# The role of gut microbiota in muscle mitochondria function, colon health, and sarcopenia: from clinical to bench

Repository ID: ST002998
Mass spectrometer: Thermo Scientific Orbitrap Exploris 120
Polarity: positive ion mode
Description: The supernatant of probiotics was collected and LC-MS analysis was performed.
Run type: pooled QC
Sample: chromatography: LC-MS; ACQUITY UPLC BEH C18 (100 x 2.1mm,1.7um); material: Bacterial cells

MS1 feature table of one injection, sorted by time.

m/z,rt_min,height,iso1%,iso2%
636.4,0.97,2.0e6,-,-
621.1,0.97,1.9e6,-,-
951.1,0.97,1.7e6,-,-
82.3,0.97,1.4e6,-,-
118.1,0.97,1.2e6,-,-
597.7,0.97,9.0e5,-,-
157.1,0.97,6.5e5,-,-
71.7,0.97,6.0e5,-,-
469.2,0.98,4.1e6,-,-
945.6,0.98,2.5e6,-,-
845.4,0.98,2.4e6,-,-
565.2,0.98,1.7e6,-,-
91.6,0.98,1.5e6,-,-
852.0,0.98,1.3e6,-,-
866.1,0.98,1.3e6,-,-
223.1,0.98,1.2e6,-,-
214.1,0.98,9.0e5,-,-
175.1,0.99,5.3e6,-,-
829.4,0.99,5.3e6,34,-
151.1,0.99,3.0e6,-,-
498.8,1.00,2.8e6,-,-
227.1,1.02,1.9e6,-,-
70.1,1.02,1.4e6,-,-
110.1,1.05,2.2e6,-,-
269.1,1.05,1.8e6,-,-
938.6,1.06,1.8e6,-,-
916.6,1.06,1.4e6,-,-
87.2,1.06,6.0e5,-,-
434.8,1.07,5.5e6,-,-
179.2,1.07,5.4e6,-,-
392.7,1.07,4.9e6,-,-
273.1,1.07,2.2e6,-,-
789.4,1.07,1.8e6,-,-
945.1,1.07,1.5e6,91,-
627.1,1.07,1.1e6,-,-
606.7,1.07,8.5e5,-,-
517.2,1.07,7.4e5,-,-
873.5,1.08,3.6e6,42,-
636.8,1.08,2.0e6,-,-
154.1,1.08,1.6e6,-,-
637.1,1.08,1.1e6,-,-
99.2,1.08,6.0e5,-,-
75.0,1.08,5.7e5,-,-
106.5,1.08,5.4e5,-,-
247.1,1.10,2.8e6,-,-
892.1,1.10,9.4e5,-,-
597.7,1.10,8.1e5,-,-
266.2,1.10,8.1e5,-,-
313.2,1.11,4.0e6,19,-
152.1,1.11,3.3e6,13,-
167.1,1.11,3.2e6,-,-
229.1,1.11,1.9e6,-,-
137.0,1.11,1.6e6,-,-
218.1,1.11,1.6e6,15,-
205.2,1.11,8.9e5,-,-
607.4,1.11,8.4e5,49,-
453.7,1.11,7.1e5,-,-
694.4,1.11,6.9e5,-,-
888.1,1.13,1.1e6,-,-
960.6,1.13,1.1e6,-,-
90.1,1.13,6.4e5,-,-
995.2,1.13,5.2e5,-,-
125.1,1.13,5.1e5,-,-
101.6,1.13,4.6e5,-,-
119.1,1.14,1.5e6,-,-
108.1,1.14,8.3e5,-,-
973.1,1.14,4.6e5,-,-
234.1,1.15,1.9e6,-,-
651.4,1.15,1.7e6,-,-
636.1,1.15,1.6e6,-,-
659.4,1.15,1.6e6,-,-
120.1,1.15,7.8e5,-,-
384.2,1.15,6.7e5,-,-
341.2,1.15,4.9e5,-,-
901.1,1.16,1.8e6,-,-
150.1,1.16,1.8e6,-,-
646.4,1.16,1.7e6,-,-
902.1,1.16,1.7e6,-,-
945.1,1.16,1.5e6,56,-
968.6,1.16,9.0e5,-,-
930.0,1.16,7.5e5,-,-
928.6,1.16,7.1e5,-,-
908.6,1.16,6.0e5,-,-
655.1,1.16,5.8e5,-,-
437.3,1.16,5.7e5,-,-
640.4,1.16,5.5e5,-,-
71.7,1.16,5.4e5,-,-
941.5,1.16,4.8e5,-,-
912.5,1.17,7.1e6,-,-
828.5,1.17,6.8e6,-,-
190.1,1.17,5.4e6,-,-
414.8,1.17,2.0e6,-,-
865.6,1.17,1.4e6,50,-
425.8,1.17,1.2e6,-,-
902.6,1.17,8.5e5,-,-
617.1,1.17,7.7e5,-,-
972.6,1.17,7.4e5,86,-
917.1,1.17,7.3e5,81,-
617.7,1.17,7.2e5,-,-
830.0,1.17,6.7e5,-,-
337.1,1.17,5.9e5,-,-
637.4,1.17,5.0e5,-,-
943.6,1.17,4.9e5,-,-
583.0,1.17,4.7e5,-,-
315.1,1.18,3.1e6,15,-
737.4,1.18,2.5e6,30,-
456.8,1.18,1.9e6,-,-
479.3,1.18,1.3e6,-,-
475.7,1.18,9.7e5,-,-
821.0,1.18,9.6e5,-,-
206.0,1.18,8.6e5,-,-
950.6,1.18,7.2e5,-,-
104.1,1.18,7.1e5,-,-
777.0,1.18,7.1e5,-,-
945.3,1.18,6.7e5,-,-
334.1,1.18,6.6e5,-,-
73.3,1.18,6.3e5,-,-
994.6,1.18,5.7e5,-,-
989.1,1.18,5.6e5,-,-
511.3,1.18,5.2e5,-,-
907.6,1.18,5.0e5,-,-
161.1,1.18,4.8e5,-,-
298.2,1.18,4.8e5,-,-
641.8,1.19,1.1e6,-,-
666.4,1.19,7.9e5,-,-
209.1,1.19,7.1e5,-,-
478.8,1.19,6.1e5,-,-
666.8,1.19,4.9e5,-,-
377.2,1.20,3.8e6,-,-
659.1,1.20,1.1e6,-,-
627.4,1.20,7.5e5,-,-
613.1,1.20,4.6e5,-,-
226.1,1.21,4.9e6,9,14
377.7,1.21,1.3e6,-,-
665.1,1.21,1.3e6,-,-
820.5,1.21,1.1e6,-,-
75.1,1.21,5.9e5,-,-
275.1,1.21,5.4e5,-,-
635.7,1.23,2.8e6,-,-
378.2,1.23,2.4e6,-,-
665.8,1.23,2.2e6,-,-
636.4,1.23,2.2e6,-,-
132.1,1.23,2.1e6,-,-
358.3,1.23,2.0e6,20,-
673.8,1.23,1.8e6,-,-
650.8,1.23,1.8e6,-,-
267.1,1.23,1.7e6,-,-
798.5,1.23,1.6e6,-,-
181.1,1.23,1.4e6,-,-
866.1,1.23,1.4e6,-,-
936.1,1.23,1.4e6,-,-
665.4,1.23,1.4e6,-,-
631.8,1.23,1.4e6,-,-
909.6,1.23,1.2e6,-,-
666.1,1.23,1.1e6,-,-
606.4,1.23,9.8e5,-,-
390.7,1.23,9.7e5,-,-
368.7,1.23,9.5e5,-,-
874.1,1.23,8.7e5,-,-
979.6,1.23,8.5e5,-,-
951.1,1.23,7.8e5,-,-
436.8,1.23,7.5e5,-,-
175.1,1.23,7.4e5,-,-
655.4,1.23,7.3e5,-,-
888.6,1.23,7.2e5,-,-
501.3,1.23,7.1e5,-,-
930.6,1.23,6.7e5,-,-
244.1,1.23,6.6e5,-,-
950.6,1.23,6.6e5,-,-
929.2,1.23,6.6e5,-,-
553.3,1.23,6.4e5,-,-
754.5,1.23,6.3e5,-,-
680.8,1.23,6.3e5,-,-
626.4,1.23,6.3e5,-,-
661.8,1.23,5.8e5,-,-
375.1,1.23,5.8e5,-,-
931.0,1.23,4.9e5,-,-
640.8,1.23,4.8e5,-,-
376.2,1.23,4.8e5,-,-
319.1,1.24,6.8e5,-,-
380.2,1.24,4.8e5,-,-
255.1,1.24,4.6e5,-,-
89.1,1.25,3.2e6,-,-
126.1,1.25,1.4e6,-,-
895.6,1.25,8.2e5,-,-
681.1,1.25,6.5e5,-,-
642.1,1.25,6.4e5,-,-
973.1,1.25,4.9e5,-,-
650.4,1.26,1.4e6,-,-
618.1,1.26,6.7e5,-,-
166.1,1.27,1.7e6,-,-
953.6,1.27,5.5e5,-,-
872.5,1.28,4.2e6,-,-
259.1,1.28,1.4e6,-,-
874.5,1.28,6.2e5,-,-
311.1,1.28,4.7e5,-,-
291.1,1.29,8.5e5,-,-
289.1,1.29,8.1e5,-,-
400.2,1.29,8.0e5,-,-
233.1,1.30,3.2e6,-,-
300.1,1.30,2.1e6,17,-
1004.7,1.30,5.5e5,-,-
191.2,1.31,4.5e6,13,-
127.1,1.31,5.1e5,-,-
780.5,1.33,6.0e6,-,-
956.6,1.33,5.9e6,48,-
113.0,1.33,4.1e6,-,-
261.1,1.33,2.1e6,-,-
936.1,1.33,7.7e5,-,-
782.5,1.34,7.7e5,-,-
960.6,1.35,7.8e5,-,-
257.1,1.36,3.0e6,-,-
155.1,1.36,1.5e6,-,-
201.1,1.36,1.1e6,19,-
186.1,1.37,3.8e6,-,-
711.1,1.37,3.6e6,-,-
169.1,1.37,3.5e6,-,-
86.1,1.37,2.0e6,-,-
87.0,1.37,1.6e6,-,-
177.0,1.37,1.2e6,-,-
900.6,1.37,6.4e5,-,-
448.1,1.37,5.4e5,-,-
332.1,1.38,1.6e6,-,-
444.1,1.38,6.2e5,-,-
340.2,1.38,4.6e5,-,-
293.2,1.39,2.0e6,-,-
370.2,1.39,6.2e5,-,-
185.1,1.40,6.1e6,-,-
151.1,1.41,5.8e6,11,-
916.6,1.41,2.3e6,59,24
960.1,1.41,2.1e6,43,-
1004.2,1.41,1.6e6,-,-
1026.2,1.41,1.3e6,-,-
961.6,1.41,1.1e6,-,-
989.6,1.41,1.1e6,-,-
989.1,1.41,9.6e5,-,-
1024.2,1.41,6.9e5,-,-
1011.1,1.41,5.8e5,-,-
954.1,1.41,5.1e5,-,-
1006.6,1.41,5.1e5,-,-
1028.6,1.41,4.6e5,-,-
467.8,1.43,3.8e6,-,-
249.1,1.43,3.4e6,-,-
1000.6,1.43,2.8e6,44,-
315.1,1.43,2.2e6,-,-
194.1,1.43,1.5e6,-,-
243.1,1.44,6.3e6,-,-
824.5,1.44,5.6e6,38,14
981.6,1.44,5.3e6,22,15
1025.7,1.44,2.3e6,24,-
946.1,1.44,1.4e6,-,-
944.6,1.44,1.3e6,-,-
553.3,1.44,9.4e5,-,-
195.1,1.44,8.9e5,-,-
980.1,1.44,8.8e5,-,-
422.3,1.44,8.2e5,-,-
644.8,1.44,6.5e5,-,-
648.4,1.44,6.3e5,-,-
1007.1,1.44,5.6e5,-,-
1068.7,1.45,1.1e6,93,-
968.1,1.45,9.9e5,-,-
988.6,1.45,8.0e5,-,-
1045.6,1.45,5.8e5,-,-
557.3,1.45,5.3e5,-,-
962.6,1.45,5.2e5,-,-
805.0,1.45,4.6e5,-,-
1002.6,1.47,5.8e6,74,12
1025.2,1.47,4.7e6,-,-
324.1,1.47,2.9e6,28,-
295.1,1.47,2.6e6,-,-
175.0,1.47,2.4e6,-,-
1046.7,1.47,2.3e6,79,-
945.1,1.47,1.7e6,-,-
966.6,1.47,1.3e6,-,-
267.8,1.47,1.0e6,-,-
346.1,1.47,8.6e5,-,-
990.1,1.47,6.9e5,-,-
644.4,1.47,6.2e5,-,-
221.1,1.47,6.1e5,-,-
636.1,1.47,6.0e5,-,-
910.6,1.47,5.5e5,-,-
207.1,1.47,5.0e5,-,-
1003.2,1.48,4.9e6,-,-
183.1,1.48,4.7e6,-,-
1024.7,1.48,3.9e6,-,-
200.1,1.48,3.1e6,-,-
222.1,1.48,3.0e6,-,-
1047.2,1.48,2.9e6,32,-
1069.2,1.48,1.6e6,36,-
842.5,1.48,1.4e6,-,-
268.4,1.48,1.2e6,-,-
843.0,1.48,1.1e6,-,-
358.1,1.48,6.7e5,-,-
73.0,1.48,4.8e5,-,-
967.6,1.49,1.5e6,-,-
979.6,1.49,1.3e6,-,-
1011.6,1.49,1.3e6,-,-
865.0,1.49,1.1e6,-,-
932.1,1.49,1.1e6,-,-
887.1,1.49,1.0e6,-,-
1005.6,1.49,8.6e5,-,-
910.1,1.49,8.5e5,-,-
444.1,1.49,8.5e5,-,-
1012.2,1.49,8.4e5,-,-
1044.6,1.49,7.8e5,-,-
1033.7,1.49,6.3e5,-,-
1027.6,1.49,5.7e5,-,-
975.6,1.49,5.4e5,-,-
932.6,1.49,5.2e5,-,-
675.8,1.50,1.0e6,-,-
489.3,1.51,7.0e6,20,-
489.8,1.51,3.4e6,-,-
272.1,1.51,2.0e6,-,-
209.2,1.51,9.8e5,-,-
1005.1,1.51,6.9e5,-,-
534.3,1.51,5.4e5,-,-
155.1,1.51,5.1e5,-,-
531.8,1.53,6.9e6,-,-
713.1,1.53,4.0e6,-,-
338.0,1.53,2.5e6,-,-
179.0,1.53,1.3e6,-,-
444.3,1.54,9.6e5,-,-
533.8,1.54,5.7e5,-,-
215.1,1.55,1.6e6,-,-
151.1,1.55,1.5e6,-,-
163.1,1.55,6.6e5,-,-
154.1,1.57,4.1e6,-,-
301.1,1.57,1.2e6,-,-
239.2,1.58,8.7e5,-,-
254.1,1.58,7.2e5,-,-
336.1,1.59,1.3e6,-,-
709.1,1.60,2.0e6,-,-
342.0,1.60,8.2e5,-,-
283.0,1.60,6.6e5,-,-
195.1,1.61,5.9e6,13,-
189.1,1.61,1.9e6,-,-
238.1,1.63,1.1e6,-,-
358.3,1.63,5.2e5,-,-
715.1,1.64,3.5e6,-,-
259.1,1.64,2.4e6,-,-
231.1,1.64,2.2e6,16,-
340.0,1.64,2.0e6,-,-
717.1,1.64,2.0e6,-,-
287.1,1.64,1.8e6,-,-
309.1,1.64,7.3e5,-,-
156.1,1.65,2.1e6,-,-
214.1,1.65,1.9e6,-,-
230.1,1.65,1.2e6,-,-
335.2,1.65,6.4e5,-,-
289.1,1.65,6.0e5,-,-
298.1,1.65,5.5e5,-,-
198.1,1.65,4.7e5,-,-
158.1,1.66,3.3e6,-,-
311.1,1.66,1.1e6,-,-
352.2,1.66,8.8e5,-,-
75.1,1.66,6.3e5,-,-
689.8,1.67,5.7e6,-,-
1024.7,1.67,5.2e6,76,-
1025.2,1.67,4.9e6,31,-
511.3,1.67,3.4e6,-,-
1003.1,1.67,2.4e6,31,-
680.4,1.67,2.1e6,-,-
1003.7,1.67,2.1e6,-,-
912.5,1.67,2.1e6,51,-
305.1,1.67,1.9e6,-,-
1091.2,1.67,1.9e6,26,-
1090.7,1.67,1.7e6,-,-
679.8,1.67,1.6e6,-,-
1048.2,1.67,1.4e6,-,-
864.6,1.67,1.3e6,87,-
688.8,1.67,1.2e6,-,-
842.5,1.67,1.1e6,54,-
656.4,1.67,1.1e6,-,-
665.8,1.67,1.0e6,-,-
445.3,1.67,1.0e6,-,-
981.1,1.67,1.0e6,32,-
1011.6,1.67,9.8e5,-,-
1012.2,1.67,9.5e5,-,-
989.6,1.67,9.5e5,-,-
1010.6,1.67,8.8e5,-,-
453.3,1.67,8.8e5,-,-
734.5,1.67,8.2e5,-,-
843.0,1.67,8.1e5,-,-
457.3,1.67,8.1e5,-,-
688.4,1.67,7.8e5,-,-
976.6,1.67,7.1e5,-,-
937.1,1.67,7.0e5,-,-
1023.7,1.67,6.4e5,-,-
989.1,1.67,6.4e5,64,-
989.0,1.67,6.3e5,64,-
936.6,1.67,6.0e5,-,-
1017.7,1.67,6.0e5,-,-
989.3,1.67,5.8e5,71,-
739.5,1.67,5.5e5,75,-
78.2,1.67,5.5e5,-,-
980.0,1.67,5.0e5,-,-
696.4,1.67,4.9e5,-,-
1005.6,1.67,4.8e5,-,-
754.4,1.67,4.7e5,-,-
622.4,1.67,4.7e5,-,-
